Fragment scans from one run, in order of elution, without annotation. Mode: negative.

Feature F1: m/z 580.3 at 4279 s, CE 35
519.5 13
520.4 100
534.4 21

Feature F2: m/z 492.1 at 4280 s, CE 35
454.2 46
455.3 16
456.2 100

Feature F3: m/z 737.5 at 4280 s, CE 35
687.7 100

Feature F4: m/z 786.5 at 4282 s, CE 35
283.3 6
415.2 4
417.4 5
419.2 13
437.3 3
699.4 100

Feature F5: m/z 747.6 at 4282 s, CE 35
687.8 4
688.9 19
689.6 100

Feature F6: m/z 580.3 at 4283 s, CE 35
520.2 100
534.4 6

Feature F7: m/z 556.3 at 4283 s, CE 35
357.3 5
496.3 100
537.2 4

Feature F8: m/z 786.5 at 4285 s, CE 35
283.4 7
415.1 4
417.3 5
419.4 15
437.3 4
699.4 100

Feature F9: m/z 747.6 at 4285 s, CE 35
688.7 19
689.6 100

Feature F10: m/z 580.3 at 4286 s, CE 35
520.3 100
534.3 4

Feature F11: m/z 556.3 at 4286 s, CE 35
357.3 5
496.3 100
537.2 3
538.4 3

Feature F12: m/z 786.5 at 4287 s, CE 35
283.3 6
417.3 5
419.4 16
437.3 3
699.4 100

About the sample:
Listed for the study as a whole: food metagenome, blank sample
Acquired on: LTQ-FT (Thermo Fisher Scientific)
Sample: organism: food metagenome; food: Bread
Data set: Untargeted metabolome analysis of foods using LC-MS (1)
